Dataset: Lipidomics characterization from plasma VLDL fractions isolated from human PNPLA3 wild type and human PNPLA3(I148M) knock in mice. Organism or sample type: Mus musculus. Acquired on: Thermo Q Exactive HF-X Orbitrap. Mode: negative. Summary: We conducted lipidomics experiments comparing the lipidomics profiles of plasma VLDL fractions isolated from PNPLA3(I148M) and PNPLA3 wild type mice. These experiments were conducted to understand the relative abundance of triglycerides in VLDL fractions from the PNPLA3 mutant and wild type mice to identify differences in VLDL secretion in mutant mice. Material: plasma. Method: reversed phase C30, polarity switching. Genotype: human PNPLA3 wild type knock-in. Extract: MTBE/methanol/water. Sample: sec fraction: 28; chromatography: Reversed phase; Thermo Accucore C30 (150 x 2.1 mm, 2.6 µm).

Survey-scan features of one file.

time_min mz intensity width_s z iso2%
14.43 425.4006 1.4e5 30 - -
14.43 731.6234 1.0e5 57 - -
14.44 484.9549 3.2e5 52 - -
14.44 581.5275 1.6e5 15 1 -
14.44 527.4673 1.5e5 53 - -
14.44 530.9345 1.1e5 53 - -
14.44 343.1740 9.5e4 20 - -
14.44 815.6043 9.0e4 16 - -
14.44 426.9311 7.9e4 15 - -
14.46 536.8644 3.1e5 52 - -
14.46 588.8356 1.9e5 24 - -
14.46 1058.5557 1.4e5 12 - -
14.46 304.1267 1.0e5 49 - -
14.46 724.5310 9.0e4 3 - -
14.46 507.9009 8.8e4 39 - -
14.46 495.4790 7.9e4 18 - -
14.46 938.5580 7.7e4 5 - -
14.46 389.1794 7.5e4 5 - -
14.47 716.5248 3.0e5 8 1 -
14.47 556.8712 1.9e5 29 - -
14.47 1052.5383 1.0e5 12 - -
14.47 235.9192 8.0e4 44 - -
14.47 582.9091 8.0e4 17 - -
14.47 590.8982 7.2e4 6 - -
14.49 249.0095 1.9e5 7 - -
14.49 411.3849 1.2e5 42 - -
14.49 508.8691 1.2e5 49 - -
14.49 748.5300 1.2e5 12 - -
14.49 912.5524 8.5e4 12 - -
14.52 226.9785 2.9e5 7 - -
14.52 312.0427 2.0e5 7 - -
14.52 383.0799 2.0e5 7 - -
14.52 552.9424 1.0e5 10 - -
14.52 1097.8617 9.6e4 7 - -
14.52 303.9137 9.5e4 6 - -
14.52 543.0276 7.7e4 9 - -
14.53 248.9369 1.7e5 9 - -
14.53 258.1212 8.4e4 9 - -
14.53 229.0506 8.2e4 7 - -
14.53 560.8763 8.0e4 8 - -
14.55 853.6464 2.7e5 9 - -
14.55 248.9494 2.4e5 18 - -
14.55 457.1674 1.4e5 10 - -
14.55 540.9238 8.0e4 11 - -
14.55 239.1292 7.7e4 18 - -
14.55 642.8082 7.4e4 7 - -
14.56 1095.8543 3.1e5 10 1 -
14.56 209.1542 1.5e5 54 - -
14.56 844.9487 1.2e5 43 - -
14.56 428.9638 7.8e4 21 - -
14.57 742.5403 1.2e5 14 - -
14.59 772.9600 1.7e5 21 - -
14.59 218.0780 1.3e5 38 - -
14.59 534.8674 1.3e5 53 - -
14.59 901.5906 9.2e4 14 - -
14.60 830.1716 1.6e5 5 - -
14.60 555.4985 1.1e5 36 - -
14.60 474.9332 9.4e4 36 - -
14.60 243.1027 9.3e4 53 - -
14.60 583.5309 7.6e4 11 - -
14.62 820.5641 3.6e5 12 1 -
14.62 207.8988 3.4e5 11 - -
14.62 709.6477 1.9e5 14 1 -
14.62 847.5831 1.7e5 11 - -
14.62 439.4162 1.6e5 160 - -
14.62 224.8239 1.6e5 42 - -
14.62 216.1179 1.5e5 14 - -
14.62 548.8831 1.5e5 42 - -
14.62 505.9038 1.4e5 17 - -
14.62 1075.8869 1.3e5 7 1 -
14.62 566.8926 1.0e5 15 - -
14.63 244.1136 3.4e5 51 - -
14.63 960.5521 2.6e5 10 1 -
14.63 207.9051 2.2e5 12 - -
14.63 458.8950 2.2e5 51 - -
14.63 486.9523 2.1e5 50 - -
14.63 572.8225 1.3e5 52 - -
14.63 474.9076 1.2e5 6 - -
14.63 434.9809 1.2e5 18 - -
14.63 981.5940 1.1e5 15 - -
14.63 540.8351 9.7e4 48 - -
14.63 424.9339 9.7e4 50 - -
14.63 542.8310 8.3e4 21 - -
14.63 521.9166 8.1e4 14 - -
14.65 863.5669 1.8e5 7 - -
14.65 460.8922 1.7e5 26 - -
14.66 522.9102 1.7e5 15 - -
14.66 944.5754 1.5e5 9 1 -
14.66 888.5508 9.6e4 13 - -
14.66 1028.5385 9.6e4 19 - -
14.66 914.5565 8.8e4 12 - -
14.66 219.0983 7.8e4 23 - -
14.68 472.9107 1.3e5 31 - -
14.68 276.1036 9.7e4 28 - -
14.68 590.8326 8.3e4 12 - -
14.68 469.9459 8.2e4 10 - -
14.69 688.9587 2.4e5 54 - -
14.69 1035.5616 9.6e4 13 - -
14.69 483.9611 8.2e4 10 - -
14.71 830.1445 1.3e5 5 1 -
14.71 543.0276 7.7e4 12 - -
14.72 526.8170 7.4e4 11 - -
14.73 834.5301 2.7e5 7 1 -
14.73 483.4427 1.3e5 51 - -
14.73 582.9095 1.1e5 98 - -
14.75 249.0020 2.7e5 7 - -
14.75 1034.5560 1.7e5 10 - -
14.78 792.5564 1.3e5 7 1 -
14.79 862.5982 2.7e5 10 1 -
14.79 224.8260 1.3e5 50 - -
14.79 235.9192 8.0e4 4 - -
14.81 385.1346 9.3e4 54 - -
14.81 658.8206 7.6e4 30 - -
14.82 584.9065 2.2e5 171 - -
14.82 250.1596 9.5e4 29 - -
14.82 341.1085 8.4e4 19 - -
14.82 247.7954 8.4e4 39 - -
14.82 285.9092 8.1e4 56 - -
14.82 357.0778 8.1e4 8 - -
14.82 262.9897 7.4e4 18 - -
14.84 249.9638 1.9e5 7 - -
14.85 590.8984 9.4e4 95 - -
14.85 327.0928 7.7e4 9 - -
14.87 249.0061 3.6e5 38 - -
14.87 892.6092 3.0e5 12 1 -
14.87 248.9366 1.5e5 6 - -
14.87 815.6315 1.3e5 6 - -
14.87 249.1181 1.1e5 35 - -
14.92 249.9638 1.8e5 8 - -
14.92 867.6331 7.8e4 10 - -
14.94 562.8742 1.3e5 11 - -
14.94 810.5282 1.1e5 7 - -
14.96 212.9107 3.4e5 4 - -
14.96 248.9494 2.2e5 14 - -
14.96 299.9194 2.1e5 6 - -
14.96 913.5827 2.0e5 6 1 -
14.96 750.5458 1.8e5 15 - -
14.96 232.9319 1.5e5 18 - -
14.96 352.8543 1.4e5 14 - -
14.96 762.5668 1.1e5 15 - -
14.96 828.5769 1.1e5 26 - -
14.96 792.5786 1.1e5 7 - -
14.96 610.8430 9.9e4 90 - -
14.97 840.6144 2.3e5 12 1 -
14.97 249.0090 2.0e5 5 - -
14.97 869.6121 1.7e5 9 - -
14.97 358.8993 1.5e5 18 - -
14.97 207.9309 1.4e5 32 - -
14.97 396.8916 1.1e5 15 - -
14.97 248.8271 1.0e5 11 - -
14.97 258.9163 1.0e5 7 - -
14.97 540.9240 8.6e4 59 - -
14.97 668.8428 7.4e4 13 - -
14.98 356.9013 2.9e5 17 - -
14.98 560.8765 2.6e5 18 - -
14.98 866.6299 1.5e5 12 - -
14.98 399.1502 8.1e4 53 - -
15.00 801.5652 1.4e5 9 - -
15.00 304.9145 7.8e4 24 - -
15.02 882.6215 2.6e5 12 1 -
15.02 789.6158 1.2e5 13 - -
15.02 638.8134 7.9e4 45 - -
15.03 800.5615 1.7e5 8 - -
15.03 248.9282 8.9e4 7 - -
15.05 498.7853 1.8e5 4 - -
15.05 788.5826 1.2e5 13 - -
15.05 624.8590 1.1e5 64 - -
15.06 249.0017 2.8e5 9 - -
15.06 618.8679 2.0e5 111 - -
15.06 1007.8982 8.7e4 18 - -
15.06 372.1268 8.7e4 55 - -
15.06 666.5108 7.9e4 12 - -
15.08 772.9589 9.3e4 25 - -
15.08 506.8722 9.0e4 16 - -
15.08 1060.5725 8.7e4 5 - -
15.08 616.8705 7.8e4 40 - -
15.09 367.1352 1.8e5 59 - -
15.09 249.9639 1.3e5 17 - -
15.09 939.6220 8.9e4 9 - -
15.09 214.1523 8.2e4 14 - -
15.09 358.0858 7.9e4 15 - -
15.09 586.8384 7.7e4 13 - -
15.09 632.8838 7.6e4 36 - -
15.09 214.1581 7.2e4 11 - -
15.11 236.9297 1.2e5 73 - -
15.11 329.1585 8.9e4 24 - -
15.11 455.4116 7.4e4 25 - -
15.11 846.5800 7.4e4 4 - -
15.12 842.5333 2.3e5 7 1 -
15.12 622.8620 2.1e5 124 - -
15.12 654.8263 1.7e5 16 - -
15.12 841.6470 1.4e5 8 1 -
15.12 992.5835 1.2e5 13 1 -
15.12 552.9429 1.1e5 66 - -
15.12 235.9193 7.7e4 12 - -
15.12 472.9108 7.5e4 6 - -
15.14 642.8077 9.8e4 37 - -
15.14 280.0900 9.5e4 40 - -
15.14 238.0078 8.8e4 47 - -
15.15 249.0072 3.3e5 7 - -
15.15 248.8305 1.3e5 34 - -
15.15 400.1088 8.6e4 37 - -
15.15 576.8826 8.5e4 48 - -
15.15 341.1081 8.3e4 11 - -
15.15 542.8555 8.2e4 11 - -
15.15 762.6038 7.4e4 6 - -
15.17 290.1195 1.2e5 25 - -
15.17 511.4744 7.4e4 24 - -
15.21 248.9414 3.3e5 44 - -
15.21 838.5985 2.3e5 11 1 -
15.21 752.5615 1.1e5 6 - -
15.23 249.0019 3.4e5 34 - -
15.23 834.6039 1.3e5 17 1 -
15.23 457.1673 1.2e5 65 - -
15.24 1029.8753 9.1e4 11 - -
15.24 239.9028 8.5e4 37 - -
15.26 248.9368 1.5e5 12 - -
15.27 560.8762 2.1e5 7 - -
15.27 352.8543 1.4e5 7 - -
15.27 312.9112 1.3e5 7 - -
15.27 562.8745 1.1e5 5 - -
15.27 247.9835 1.0e5 15 - -
15.29 203.0206 1.0e5 76 - -
15.32 237.0756 7.8e4 16 - -
15.33 249.1194 1.0e5 8 - -
15.33 313.0467 7.4e4 7 - -
15.35 219.0984 7.3e4 30 - -
15.36 248.9495 2.4e5 12 - -
15.36 700.5304 2.0e5 8 1 -
15.36 816.6142 1.2e5 20 - -
15.36 232.9319 8.5e4 21 - -
15.36 262.9897 8.2e4 32 - -
15.38 249.0502 3.6e5 6 - -
15.39 249.0066 3.3e5 16 - -
15.42 560.8768 2.3e5 4 - -
15.42 844.5505 1.9e5 7 1 -
15.49 337.9064 1.2e5 127 - -
15.49 294.9538 1.0e5 50 - -
15.49 315.0824 8.1e4 8 - -
15.50 508.8944 8.2e4 9 - -
15.52 818.5335 1.9e5 7 1 -
15.52 249.1163 1.2e5 50 - -
15.52 285.9092 1.2e5 4 - -
15.53 883.6282 2.3e5 11 - -
15.55 780.5568 1.2e5 6 - -
15.55 652.8292 1.0e5 72 - -
15.55 756.9459 8.1e4 53 - -
15.56 492.8562 7.2e4 12 - -
15.58 912.5970 1.1e5 11 - -
15.58 826.5620 9.7e4 15 - -
15.58 325.1846 9.5e4 42 - -
15.58 884.6311 7.6e4 8 - -
15.58 278.1111 7.5e4 15 - -
15.59 280.0900 1.0e5 15 - -
15.61 702.5461 8.8e4 7 - -
15.62 248.8311 1.1e5 8 - -
15.62 842.6235 1.0e5 15 - -
15.64 248.9368 1.8e5 9 - -
15.64 248.7303 8.9e4 26 - -
15.64 658.8208 8.3e4 30 - -
15.65 249.0063 3.3e5 10 - -
15.65 446.9065 1.5e5 21 - -
15.65 362.9417 9.2e4 33 - -
15.65 560.8770 9.0e4 10 - -
15.65 878.5951 7.2e4 9 - -
15.67 897.6337 1.4e5 9 1 -
15.68 358.0859 8.4e4 25 - -
15.68 353.9547 7.9e4 10 - -
15.68 346.9973 7.7e4 9 - -
15.70 357.0645 1.7e5 44 - -
15.70 514.8940 7.9e4 36 - -
15.71 608.8465 1.8e5 108 - -
15.71 642.8076 8.0e4 19 - -
15.73 362.8761 1.0e5 66 - -
15.74 288.9366 8.6e4 44 - -
15.76 906.6252 2.2e5 10 1 -
15.76 230.0974 7.5e4 47 - -
15.76 731.6236 7.2e4 36 - -
15.77 874.5809 8.6e4 8 - -
15.79 224.8252 1.2e5 13 - -
15.79 236.1057 7.4e4 26 - -
15.80 820.5496 1.3e5 8 1 -
15.80 810.6042 9.9e4 10 - -
15.80 428.1022 9.6e4 43 - -
15.80 794.6339 7.6e4 18 - -
15.80 471.1469 7.3e4 8 - -
15.82 606.8493 2.3e5 113 - -
15.82 427.9715 1.1e5 23 - -
15.82 556.8715 9.2e4 26 - -
15.82 573.8911 9.0e4 12 - -
15.83 522.9103 1.1e5 8 - -
15.83 250.1595 1.0e5 49 - -
15.83 301.1151 1.0e5 10 - -
15.83 203.0600 8.1e4 22 - -
15.83 576.8819 8.0e4 20 - -
15.83 315.0824 8.0e4 16 - -
15.85 586.9037 2.9e5 92 - -
15.85 443.1515 1.9e5 19 - -
15.85 685.5907 1.9e5 10 1 -
15.85 457.1673 1.1e5 15 - -
15.85 560.8764 1.0e5 14 - -
15.85 514.9217 9.7e4 22 - -
15.85 616.8706 7.7e4 27 - -
15.85 743.6008 7.3e4 4 - -
15.86 778.5774 3.1e5 8 1 -
15.86 536.8645 1.7e5 14 - -
15.86 602.8544 9.4e4 22 - -
15.86 208.1576 7.6e4 12 - -
15.88 248.9494 2.3e5 23 - -
15.88 968.5827 1.7e5 12 - -
15.88 793.6307 1.5e5 16 - -
15.88 795.6380 1.5e5 15 1 -
15.88 822.5804 1.4e5 8 - -
15.88 208.1522 1.0e5 12 - -
15.88 833.5654 8.1e4 9 - -
15.88 642.8078 7.9e4 18 - -
15.89 458.8950 1.4e5 14 - -
15.89 229.0493 1.2e5 6 - -
15.89 357.1528 1.0e5 103 - -
15.89 249.1198 9.5e4 10 - -
15.89 506.8723 8.6e4 12 - -
15.89 991.6361 8.4e4 7 - -
15.91 554.8741 1.5e5 20 - -
15.91 224.8218 1.3e5 48 - -
15.91 870.6244 1.3e5 9 1 -
15.91 399.1503 1.1e5 30 - -
15.91 555.4987 9.0e4 15 - -
15.92 923.6492 3.6e5 9 1 -
15.92 527.4673 1.4e5 18 - -
15.92 542.8550 9.6e4 35 - -
15.92 492.8561 9.4e4 19 - -
15.92 1036.5716 9.1e4 8 - -
15.92 341.1081 8.1e4 16 - -
15.92 915.6198 8.1e4 8 1 -
15.92 472.9110 7.5e4 11 - -
15.92 962.5665 7.2e4 7 - -
15.94 472.9364 1.3e5 23 - -
15.94 588.8357 9.7e4 17 - -
15.94 690.9558 9.5e4 26 - -
15.95 285.9093 9.1e4 42 - -
15.95 586.8381 8.8e4 16 - -
15.95 508.8940 8.7e4 21 - -
15.95 401.1414 7.6e4 8 - -
15.95 428.9637 7.4e4 14 - -
15.97 386.1300 1.4e5 31 - -
15.97 969.5878 9.8e4 12 - -
15.97 460.8922 7.7e4 10 - -
15.98 826.6426 1.7e5 7 1 -
15.98 249.0099 1.4e5 10 - -
15.98 209.1542 8.4e4 65 - -
16.00 249.9639 2.0e5 54 - -
16.00 344.0909 9.4e4 14 - -
16.00 400.1088 8.7e4 47 - -
16.00 384.0835 8.2e4 13 - -
16.01 249.0508 3.1e5 7 - -
16.01 248.9362 1.2e5 6 - -
16.01 540.9240 8.8e4 83 - -
16.01 235.9193 7.8e4 28 - -
16.03 772.9594 8.8e4 32 - -
16.04 247.9833 7.2e4 14 - -
16.05 796.5497 1.0e5 6 - -
16.05 238.0078 9.1e4 67 - -
16.05 358.0862 7.9e4 23 - -
16.08 248.9494 2.6e5 36 - -
16.08 248.8269 1.0e5 8 - -
16.08 231.1101 8.5e4 30 - -
16.10 640.8104 9.4e4 55 - -
16.10 776.5619 9.4e4 11 - -
16.10 485.1621 9.1e4 27 - -
16.12 744.5566 2.5e5 6 1 -
16.12 800.6274 1.9e5 6 1 -
16.12 247.7955 1.0e5 52 - -
16.12 219.0984 8.5e4 22 - -
16.13 296.9819 1.6e5 61 - -
16.13 224.8253 1.0e5 8 - -
16.14 731.6238 7.4e4 14 - -
16.16 898.6360 8.1e4 14 - -
16.17 852.6592 2.4e5 6 - -
16.19 313.0467 9.2e4 16 - -
16.21 212.9105 2.4e5 4 - -
16.21 560.8767 2.2e5 3 - -
16.21 232.9320 9.6e4 16 - -
16.22 249.0067 3.4e5 46 - -
16.22 897.6336 1.3e5 12 - -
16.22 677.5461 1.1e5 10 - -
16.22 790.5773 9.6e4 6 - -
16.22 315.0821 8.2e4 12 - -
16.24 227.0281 9.8e4 58 - -
16.24 371.9016 8.0e4 53 - -
16.28 248.8308 1.1e5 22 - -
16.30 358.8994 9.1e4 4 - -
16.30 244.1066 7.2e4 12 - -
16.31 249.1205 7.6e4 10 - -
16.32 248.8270 9.2e4 19 - -
16.34 304.9144 1.1e5 43 - -
16.37 248.9448 3.0e5 47 - -
16.37 888.6796 1.6e5 8 1 -
16.40 754.5771 1.4e5 8 - -
16.40 826.6429 8.9e4 5 - -
16.40 458.8946 7.6e4 38 - -
